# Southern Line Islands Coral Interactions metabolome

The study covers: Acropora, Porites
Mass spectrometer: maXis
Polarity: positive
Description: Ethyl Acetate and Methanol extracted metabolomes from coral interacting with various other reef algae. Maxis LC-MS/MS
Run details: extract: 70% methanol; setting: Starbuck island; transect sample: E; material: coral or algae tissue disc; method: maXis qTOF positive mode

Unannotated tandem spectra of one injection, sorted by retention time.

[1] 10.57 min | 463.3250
165.064 12; 176.121 12; 180.884 14; 207.109 13; 223.112 13
228.971 13; 232.157 14; 233.131 12; 237.132 12; 249.199 12
270.247 11; 275.178 11; 320.740 15; 345.186 15; 348.288 12
373.332 12; 373.360 18; 405.255 13; 460.447 13; 461.291 27
461.367 16; 463.328 100

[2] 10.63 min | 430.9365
90.972 41; 119.079 39; 122.076 33; 149.091 34; 158.962 100
159.971 31; 177.083 36; 188.079 35; 226.954 75; 238.118 35
243.085 33; 265.138 35; 303.198 39; 319.279 36; 339.656 34
340.184 36; 344.153 36; 369.268 36; 373.268 53; 415.272 32
429.277 65; 429.308 46

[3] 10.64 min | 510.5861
95.087 12; 113.059 13; 135.127 12; 139.009 12; 153.044 12
179.064 13; 191.104 12; 228.232 13; 254.283 18; 255.286 21
258.276 12; 282.313 15; 284.293 23; 286.307 17; 287.323 14
393.245 12; 408.808 13; 492.559 18; 507.331 42; 507.565 20
508.337 27; 508.573 100

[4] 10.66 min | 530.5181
115.074 39; 121.108 45; 149.132 49; 158.962 61; 226.954 50
280.162 38; 280.297 50; 282.285 37; 297.293 55; 320.344 39
330.167 37; 347.302 40; 388.231 40; 447.330 38; 461.255 50
471.374 42; 512.482 100; 527.445 57; 528.397 64; 528.468 79
528.552 88; 528.877 39

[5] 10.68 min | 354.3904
111.082 90; 112.106 59; 121.060 70; 126.124 62; 136.091 71
158.965 62; 181.065 62; 188.983 55; 203.105 71; 207.101 77
207.130 59; 219.214 58; 236.132 64; 247.224 59; 251.132 74
255.151 88; 265.160 64; 298.293 62; 298.321 78; 322.330 70
336.359 100; 337.356 68

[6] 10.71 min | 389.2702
123.074 27; 163.038 23; 163.074 28; 178.984 23; 188.980 23
192.085 28; 193.071 23; 205.155 32; 247.158 41; 253.164 32
263.125 34; 276.973 23; 277.181 23; 290.157 26; 303.232 43
319.216 23; 325.360 22; 330.246 23; 331.224 26; 333.160 22
344.751 28; 387.231 100

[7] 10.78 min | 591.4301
109.101 17; 257.222 20; 265.185 67; 266.179 16; 273.013 20
279.134 17; 282.289 18; 283.211 19; 286.313 25; 319.098 19
319.217 16; 322.153 17; 341.151 18; 348.209 16; 383.182 18
463.270 18; 489.304 17; 545.379 17; 547.184 20; 554.406 23
589.310 17; 589.446 100

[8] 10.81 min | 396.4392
96.045 6; 139.072 6; 144.146 7; 147.120 6; 154.160 7
164.080 7; 172.169 100; 173.173 18; 186.186 6; 187.182 7
200.194 8; 223.125 6; 224.143 8; 229.238 7; 245.110 8
267.119 7; 308.318 7; 309.200 7; 332.302 7; 336.378 7
342.218 7; 394.363 10

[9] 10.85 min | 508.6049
155.069 25; 156.064 21; 172.172 20; 228.231 35; 228.255 20
236.146 29; 256.261 100; 261.104 22; 266.285 21; 282.316 23
283.084 23; 283.321 23; 286.313 31; 359.231 22; 396.416 53
397.443 29; 475.279 21; 492.545 38; 493.554 32; 506.333 53
506.350 31; 506.563 50

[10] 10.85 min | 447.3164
106.946 56; 107.084 51; 121.096 46; 122.963 48; 134.094 59
165.049 60; 165.083 46; 175.051 48; 175.141 47; 190.983 49
275.132 54; 355.224 52; 357.291 57; 359.257 52; 379.169 49
387.277 50; 388.289 56; 429.288 51; 444.458 48; 445.247 73
445.290 100; 445.363 99

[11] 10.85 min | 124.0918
79.916 35; 92.051 33; 103.053 28; 106.064 100; 107.071 41
108.075 42; 121.091 26; 122.094 60

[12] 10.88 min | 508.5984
132.988 30; 221.181 29; 226.952 27; 254.278 51; 256.264 49
257.272 26; 262.183 28; 282.319 43; 284.290 41; 303.082 26
365.147 30; 385.306 26; 396.412 59; 410.780 27; 415.357 28
505.338 100; 505.406 28; 505.531 27; 506.287 31; 506.347 60
506.526 40; 506.563 98

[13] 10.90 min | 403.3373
123.040 37; 134.089 42; 152.072 42; 171.072 44; 180.064 51
191.113 40; 199.110 37; 219.176 45; 221.116 48; 235.086 41
257.128 47; 274.243 38; 293.135 41; 317.165 61; 342.165 38
345.157 43; 346.275 39; 356.216 46; 361.244 56; 401.228 53
401.259 65; 401.307 100

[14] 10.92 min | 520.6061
135.011 42; 193.082 66; 221.121 42; 235.126 64; 269.096 42
271.318 50; 276.248 46; 282.188 47; 291.097 46; 351.182 51
405.272 44; 421.206 42; 436.493 44; 461.364 43; 481.246 57
517.300 47; 517.311 60; 517.545 52; 518.309 50; 518.324 49
518.459 43; 518.577 100

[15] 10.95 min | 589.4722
137.028 23; 179.046 22; 247.171 28; 265.138 26; 267.194 22
335.214 26; 367.210 22; 417.302 34; 469.343 22; 527.438 33
529.355 23; 529.425 33; 541.490 26; 547.328 23; 583.683 26
586.476 67; 586.513 50; 587.329 39; 587.363 25; 587.383 30
587.485 100; 587.534 75

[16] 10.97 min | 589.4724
124.052 49; 137.129 52; 165.097 48; 233.121 46; 247.184 51
265.175 49; 274.967 46; 277.140 52; 309.144 48; 319.232 48
333.839 46; 386.701 49; 387.970 53; 418.302 60; 445.280 55
477.324 70; 487.062 52; 530.430 46; 586.531 79; 587.339 100
587.478 86; 587.492 87

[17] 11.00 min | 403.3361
99.078 56; 100.083 56; 150.092 76; 183.972 57; 189.121 69
193.080 56; 201.865 56; 205.110 67; 233.203 60; 235.136 67
267.139 57; 273.188 60; 277.176 57; 303.161 57; 313.206 100
317.220 72; 345.244 68; 347.205 56; 385.224 57; 386.302 56
401.171 64; 401.291 77

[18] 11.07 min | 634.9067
148.069 10; 150.135 8; 158.962 19; 226.951 100; 227.957 15
294.935 13; 310.295 9; 336.958 10; 362.931 17; 474.331 8
492.376 9; 545.300 8; 565.371 8; 600.346 9; 631.479 13
631.529 13; 631.580 11; 632.130 10; 632.484 12; 633.119 12
633.333 9; 633.385 15

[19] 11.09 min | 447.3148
111.006 32; 124.047 34; 135.117 30; 173.111 31; 178.989 77
193.040 30; 235.096 31; 249.160 62; 266.175 32; 273.173 54
279.075 34; 319.250 32; 345.187 39; 383.145 31; 387.256 56
387.286 42; 389.229 41; 391.248 33; 445.239 58; 445.274 60
445.366 100; 445.424 44

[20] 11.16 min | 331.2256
93.062 100; 107.084 71; 116.051 73; 123.045 67; 123.082 84
128.958 95; 151.063 89; 157.805 47; 169.084 67; 184.111 65
192.145 49; 213.107 78; 229.125 73; 240.272 82; 255.115 62
257.109 71; 263.125 58; 286.251 75; 316.294 89; 317.658 64
329.195 60; 329.267 47

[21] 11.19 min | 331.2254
113.056 81; 114.087 58; 173.116 65; 175.030 79; 179.104 84
190.161 84; 202.160 79; 220.111 77; 229.167 100; 239.033 61
240.269 54; 244.847 74; 258.182 72; 260.156 28; 273.149 25
273.179 88; 275.153 100; 289.154 63; 291.039 61; 310.319 75
316.191 56; 329.187 68

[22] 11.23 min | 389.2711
123.046 50; 123.127 31; 131.962 25; 136.124 29; 138.028 32
165.094 30; 173.117 25; 231.095 31; 238.058 26; 240.280 28
267.201 27; 276.815 28; 289.126 29; 329.164 30; 329.244 34
331.191 100; 332.154 36; 332.194 29; 333.226 40; 347.215 30
387.228 45; 387.422 28

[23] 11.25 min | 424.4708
121.060 38; 156.919 51; 172.170 76; 185.983 38; 194.091 55
200.201 100; 217.177 39; 219.135 68; 228.227 39; 229.228 41
238.109 38; 263.119 39; 282.312 39; 293.170 39; 311.180 51
312.322 57; 313.170 43; 321.160 45; 354.964 43; 357.156 43
357.247 43; 422.429 45

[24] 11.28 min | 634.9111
112.112 10; 137.045 10; 169.045 10; 175.102 11; 207.052 11
226.950 100; 259.185 10; 362.928 57; 430.916 53; 430.967 11
493.070 10; 498.903 14; 515.502 10; 543.293 11; 571.430 13
631.323 12; 631.457 13; 631.513 12; 632.354 10; 632.499 21
632.514 20; 633.337 15

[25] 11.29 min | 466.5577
116.071 51; 123.047 59; 127.148 50; 158.965 49; 197.044 51
206.100 50; 226.248 83; 253.106 51; 264.137 63; 277.145 49
282.308 50; 296.344 53; 298.314 61; 306.973 54; 358.316 52
360.199 65; 377.220 49; 421.133 61; 463.297 82; 463.335 75
464.303 100; 464.378 75

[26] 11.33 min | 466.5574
108.082 44; 109.101 44; 111.114 43; 123.090 44; 137.047 44
161.058 44; 163.026 44; 186.100 51; 189.118 45; 193.121 51
205.096 51; 217.040 45; 236.129 44; 238.263 45; 239.142 44
239.164 43; 247.118 46; 277.338 59; 320.215 48; 399.229 45
423.287 44; 463.310 100

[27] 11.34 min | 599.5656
158.964 61; 207.061 34; 215.047 37; 226.947 59; 254.291 35
280.303 35; 296.242 35; 329.160 35; 335.205 31; 336.217 33
459.294 32; 483.330 32; 491.349 42; 493.540 35; 538.918 34
541.481 41; 559.564 42; 596.887 39; 597.393 40; 597.433 100
597.506 62; 597.518 65

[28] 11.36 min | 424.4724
146.092 46; 148.093 48; 161.095 48; 166.092 64; 172.097 49
172.163 92; 185.113 48; 195.115 58; 209.157 46; 220.138 46
237.179 45; 240.088 45; 255.119 53; 265.125 62; 266.154 51
267.122 46; 307.179 45; 357.145 47; 359.223 100; 363.219 51
418.682 46; 422.300 46

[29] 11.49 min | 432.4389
87.883 15; 90.975 16; 123.087 15; 153.067 16; 158.962 100
207.095 15; 221.083 15; 223.106 15; 226.951 34; 228.953 15
235.056 15; 235.135 26; 251.125 17; 295.143 15; 297.126 16
319.239 15; 349.226 15; 360.273 16; 373.301 20; 375.282 17
377.323 15; 430.316 19

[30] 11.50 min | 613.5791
122.108 20; 123.038 18; 123.118 18; 158.965 18; 237.145 19
251.125 21; 277.134 29; 313.077 18; 349.203 18; 355.067 25
358.070 22; 379.239 18; 475.320 18; 490.425 18; 541.497 24
544.512 21; 546.343 19; 557.454 32; 610.506 22; 611.414 39
611.463 31; 611.527 100

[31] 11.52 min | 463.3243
111.092 28; 127.033 29; 137.098 30; 158.963 54; 163.140 28
165.055 28; 165.094 29; 185.134 29; 191.062 30; 220.149 34
222.126 29; 237.144 30; 251.129 34; 305.054 28; 391.282 31
402.289 31; 404.230 31; 405.288 38; 431.335 29; 461.275 100
461.323 55; 461.352 85

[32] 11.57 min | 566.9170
125.000 14; 158.962 24; 195.109 13; 226.950 100; 227.948 20
282.318 13; 284.294 12; 296.365 16; 311.151 11; 329.358 11
379.097 15; 387.060 12; 435.214 13; 465.521 13; 507.292 11
534.376 13; 536.310 11; 563.368 33; 564.392 15; 564.545 13
564.600 14; 565.364 21

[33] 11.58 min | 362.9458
57.025 20; 90.977 20; 122.032 25; 158.963 100; 159.976 21
165.042 23; 226.949 45; 233.123 19; 243.123 26; 247.127 20
249.102 18; 268.001 21; 284.960 20; 289.734 20; 293.173 20
301.143 19; 303.299 23; 305.187 20; 344.198 27; 360.376 23
361.206 58; 361.273 44

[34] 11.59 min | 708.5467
186.122 21; 199.154 19; 259.167 18; 285.213 19; 287.284 23
336.210 21; 345.100 19; 366.402 19; 367.203 21; 375.217 19
402.264 20; 477.520 20; 551.330 40; 552.333 27; 607.392 91
608.400 63; 610.416 18; 663.456 100; 664.471 46; 687.618 20
704.447 22; 705.372 22

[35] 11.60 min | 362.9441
158.964 100; 160.974 33; 179.089 28; 191.066 27; 226.956 42
233.111 22; 239.093 28; 248.792 29; 249.115 26; 251.130 23
273.184 22; 289.142 24; 292.363 24; 301.137 34; 303.150 28
360.196 24; 360.244 25; 361.073 22; 361.137 23; 361.225 69
361.271 78; 361.322 27

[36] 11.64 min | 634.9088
117.092 12; 214.149 13; 226.950 100; 226.982 16; 289.236 14
294.944 35; 306.294 13; 347.889 14; 362.925 36; 363.933 16
403.225 16; 410.048 14; 430.916 79; 447.911 14; 502.468 14
511.456 13; 543.385 14; 543.469 12; 631.509 18; 631.524 24
631.559 16; 632.458 14

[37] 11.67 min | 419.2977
123.046 34; 131.024 57; 135.079 36; 146.984 45; 161.013 43
172.973 42; 191.067 44; 223.093 35; 293.144 49; 301.223 36
308.151 46; 329.229 36; 331.175 38; 333.247 37; 345.171 40
362.296 36; 371.238 36; 375.229 45; 375.337 35; 389.273 36
417.259 37; 417.306 100

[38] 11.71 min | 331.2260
107.083 100; 120.081 80; 121.100 62; 124.079 66; 139.073 82
171.102 66; 175.035 98; 189.138 92; 200.122 86; 206.150 86
219.101 84; 225.111 74; 239.137 62; 241.142 96; 245.158 62
263.169 84; 264.171 84; 273.159 76; 277.140 74; 289.824 58
317.299 80; 329.205 80

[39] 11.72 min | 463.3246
99.047 25; 152.110 23; 177.087 24; 179.108 24; 196.096 24
217.158 27; 235.136 23; 251.128 27; 255.280 23; 322.129 24
347.249 25; 365.242 29; 385.286 27; 387.236 26; 401.297 28
405.298 37; 451.929 34; 460.417 32; 461.233 50; 461.290 53
461.295 71; 461.356 100

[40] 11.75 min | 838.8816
120.951 19; 175.128 27; 226.957 79; 227.955 17; 294.951 43
305.157 20; 362.934 100; 363.935 17; 378.914 18; 430.921 97
432.934 31; 494.587 20; 498.915 55; 502.944 17; 522.614 17
522.703 19; 556.892 17; 558.880 19; 566.903 28; 599.889 17
634.900 23; 835.675 17

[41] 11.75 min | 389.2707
93.917 54; 109.102 51; 120.088 50; 123.077 42; 123.119 55
123.971 41; 125.099 60; 139.066 42; 149.039 44; 203.116 53
249.128 41; 251.136 62; 259.167 42; 263.091 44; 279.131 46
279.158 42; 279.211 46; 331.224 48; 344.340 51; 346.259 50
387.213 70; 387.256 100

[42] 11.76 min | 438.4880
128.154 43; 135.121 65; 146.949 36; 209.117 35; 216.928 41
230.737 35; 235.005 38; 239.126 34; 246.930 36; 266.186 35
284.305 43; 286.289 40; 307.158 65; 307.200 47; 309.186 41
312.337 35; 371.174 44; 383.219 40; 435.257 41; 436.261 45
436.354 43; 436.463 100

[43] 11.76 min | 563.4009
123.043 18; 158.968 71; 226.764 12; 226.957 100; 282.327 19
284.298 27; 312.309 11; 335.271 11; 369.224 12; 391.335 11
392.300 15; 404.324 13; 427.343 12; 443.348 12; 505.348 13
560.474 15; 560.578 13; 561.342 23; 561.376 53; 561.417 13
561.430 24; 563.393 67

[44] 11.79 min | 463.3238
155.078 34; 158.971 50; 165.095 29; 194.782 27; 197.089 29
207.191 35; 220.157 33; 221.129 32; 221.207 28; 237.089 28
260.038 30; 292.186 28; 317.232 36; 337.198 39; 349.223 45
403.249 33; 406.078 29; 427.273 32; 460.413 32; 461.266 48
461.315 77; 461.381 100

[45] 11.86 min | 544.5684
95.089 59; 177.127 71; 225.162 64; 237.123 76; 263.071 60
311.215 67; 374.359 68; 414.270 67; 415.346 67; 433.380 62
453.264 86; 475.430 83; 481.266 86; 483.371 69; 488.436 69
527.358 64; 527.475 86; 530.569 100; 541.496 74; 542.337 64
542.372 71; 542.580 64

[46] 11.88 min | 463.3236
94.071 12; 109.106 10; 119.098 13; 121.105 12; 135.909 11
173.106 10; 175.967 11; 207.148 12; 219.113 12; 251.191 16
277.152 19; 279.170 13; 345.198 10; 347.276 11; 392.317 12
393.227 13; 401.296 14; 405.207 10; 445.312 11; 461.304 24
461.379 16; 463.328 100

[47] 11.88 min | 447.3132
124.084 26; 146.920 24; 148.937 25; 159.055 30; 174.947 27
179.025 28; 184.989 27; 243.948 29; 249.127 25; 259.044 29
261.034 27; 307.211 26; 319.204 56; 345.213 30; 359.322 41
361.294 29; 381.325 27; 389.184 25; 389.215 30; 445.294 100
445.368 60; 445.387 38

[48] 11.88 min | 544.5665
158.982 74; 169.055 64; 205.062 62; 207.120 62; 227.141 72
249.165 76; 259.147 76; 278.197 62; 297.309 65; 302.195 68
317.154 69; 321.156 69; 364.255 62; 389.346 75; 403.322 62
457.471 86; 484.462 64; 487.349 71; 503.395 62; 541.357 100
542.539 62; 542.607 65

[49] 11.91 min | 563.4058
70.020 8; 116.084 9; 158.968 34; 158.993 13; 189.089 8
226.959 100; 249.193 10; 282.332 17; 284.304 12; 305.205 10
329.174 8; 333.288 16; 345.190 9; 364.204 8; 371.058 10
463.392 9; 473.428 17; 560.414 10; 560.481 19; 561.378 28
561.467 19; 563.403 63

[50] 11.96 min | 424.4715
109.103 32; 111.117 23; 121.066 23; 123.078 26; 123.116 23
151.072 23; 172.170 100; 193.071 24; 214.157 27; 223.097 23
240.911 23; 251.135 24; 251.214 21; 263.202 28; 293.080 24
294.209 25; 304.196 23; 351.177 26; 359.216 23; 385.158 22
387.121 26; 422.268 51

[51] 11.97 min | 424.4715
109.104 59; 123.045 77; 125.027 94; 132.985 66; 135.001 66
151.109 69; 172.166 97; 180.075 61; 181.080 62; 193.074 66
200.204 100; 212.100 63; 215.125 65; 218.040 59; 222.130 61
235.133 69; 261.172 70; 289.080 68; 295.152 72; 363.215 61
365.235 83; 421.230 62

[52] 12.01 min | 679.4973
124.089 27; 135.007 29; 175.036 28; 205.120 24; 221.082 30
226.955 41; 270.969 28; 312.905 24; 321.289 26; 333.277 26
346.931 26; 359.032 35; 405.257 36; 472.334 26; 551.348 26
598.391 25; 607.390 100; 608.389 40; 663.448 40; 676.726 34
677.437 29; 677.470 51

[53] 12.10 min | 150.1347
105.062 29; 106.061 29; 107.074 30; 120.082 76; 121.079 66
133.089 50; 134.094 63; 135.100 100; 136.098 34; 136.116 11
150.135 27

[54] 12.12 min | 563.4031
108.074 10; 158.965 33; 181.087 17; 189.047 10; 194.876 10
221.188 11; 226.952 100; 261.180 10; 269.117 10; 284.295 27
291.231 10; 301.151 11; 348.904 10; 430.243 10; 435.373 12
442.424 10; 447.336 10; 520.593 18; 561.305 23; 561.350 21
561.396 18; 561.431 11

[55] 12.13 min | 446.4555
109.103 64; 124.090 59; 137.134 58; 188.988 61; 203.108 61
225.032 59; 233.148 68; 245.226 80; 251.127 100; 268.207 61
303.119 91; 343.147 66; 359.316 62; 385.207 66; 385.266 63
385.305 70; 387.207 95; 388.306 66; 392.188 64; 402.260 61
443.316 62; 444.354 99

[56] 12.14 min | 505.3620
123.082 34; 216.126 29; 249.798 26; 263.130 40; 268.187 25
271.122 27; 373.327 38; 404.294 27; 404.338 25; 405.331 27
443.191 38; 460.354 29; 484.381 26; 502.361 25; 502.394 37
502.435 37; 502.446 38; 503.246 43; 503.289 100; 503.313 58
503.406 79; 503.829 25

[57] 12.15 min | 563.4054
91.000 13; 137.054 18; 158.963 72; 176.901 16; 226.950 100
243.254 13; 256.272 23; 263.175 18; 270.284 13; 273.132 16
284.289 14; 295.174 13; 317.217 12; 360.196 13; 375.325 16
379.261 14; 391.231 13; 481.254 13; 560.411 18; 561.329 41
561.367 44; 561.454 18

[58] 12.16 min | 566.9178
123.034 9; 123.089 12; 158.962 54; 161.012 9; 190.054 9
209.044 8; 217.130 9; 223.101 11; 226.949 100; 284.294 14
330.207 8; 362.968 8; 436.489 10; 484.883 9; 510.553 15
520.574 10; 542.049 8; 563.382 17; 564.373 30; 564.600 15
564.637 13; 565.360 11

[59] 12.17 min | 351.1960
99.119 27; 107.085 23; 124.111 29; 125.024 28; 154.124 25
181.067 23; 185.110 26; 221.184 24; 225.061 23; 235.135 23
273.818 31; 275.124 25; 290.137 23; 291.148 26; 302.283 25
305.134 28; 305.169 31; 305.218 35; 316.294 23; 335.271 25
349.183 100; 349.252 25

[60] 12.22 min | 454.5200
151.148 8; 161.133 9; 176.054 8; 181.088 9; 190.991 8
207.089 7; 213.049 9; 228.225 12; 254.283 17; 256.253 14
280.288 8; 282.311 9; 321.140 8; 331.252 9; 343.126 10
403.316 8; 413.266 9; 419.247 9; 434.055 9; 434.453 8
451.272 11; 452.482 100
